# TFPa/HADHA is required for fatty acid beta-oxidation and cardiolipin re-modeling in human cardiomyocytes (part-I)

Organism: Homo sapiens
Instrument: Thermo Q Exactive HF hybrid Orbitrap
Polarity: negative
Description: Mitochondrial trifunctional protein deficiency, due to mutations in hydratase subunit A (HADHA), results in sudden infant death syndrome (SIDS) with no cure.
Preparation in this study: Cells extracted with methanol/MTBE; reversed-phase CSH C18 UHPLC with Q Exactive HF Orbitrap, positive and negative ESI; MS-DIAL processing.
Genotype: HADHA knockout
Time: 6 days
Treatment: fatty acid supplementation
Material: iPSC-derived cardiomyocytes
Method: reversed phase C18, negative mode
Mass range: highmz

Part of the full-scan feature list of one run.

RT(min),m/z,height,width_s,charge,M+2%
8.08,1501.8903,3.4e5,4,1,78
8.08,1511.9176,2.4e5,4,1,43
8.08,1607.9391,2.2e5,3,1,37
8.08,1421.7422,2.2e5,4,1,40
8.08,1422.1569,2.0e5,4,1,37
8.08,1506.9230,2.0e5,4,1,38
8.08,1575.9515,1.9e5,4,1,-
8.08,1459.9003,1.5e5,3,1,46
8.08,1530.9130,1.5e5,5,-,-
8.08,1601.9205,1.5e5,4,1,65
8.12,1454.4325,1.6e5,2,-,-
8.14,1449.7553,2.7e5,2,-,-
8.14,1449.8034,2.0e5,2,-,-
8.15,1468.4435,2.4e5,4,-,-
8.16,1447.9647,1.1e8,5,1,43
8.16,1469.9454,1.3e7,7,1,-
8.16,1448.1787,7.8e5,5,1,-
8.16,1447.7519,7.5e5,5,1,-
8.16,1545.9300,7.0e5,7,1,40
8.16,1485.9135,3.0e5,6,-,-
8.16,1466.9398,2.7e5,4,2,-
8.16,1447.6888,2.4e5,5,-,-
8.16,1448.2394,2.4e5,5,2,-
8.16,1468.9467,1.9e5,4,-,-
8.16,1523.9985,1.8e5,5,1,52
8.16,1548.8940,3.1e5,5,1,39
8.17,1537.9286,4.1e5,7,1,-
8.17,1486.9205,2.9e5,7,1,-
8.17,1453.9770,2.6e5,6,1,-
8.17,1448.3002,1.4e5,5,1,-
8.19,1551.9480,9.7e5,7,-,-
8.19,1539.9351,1.9e5,7,-,-
8.19,1627.9420,1.8e5,5,-,-
8.20,1491.9281,3.5e5,4,1,-
8.20,1620.9329,1.9e5,4,-,-
8.21,1552.9526,8.8e5,7,1,-
8.21,1554.9269,4.9e5,7,1,36
8.21,1527.9066,4.4e5,3,1,78
8.21,1532.9406,2.8e5,7,1,42
8.21,1633.9579,2.0e5,3,1,61
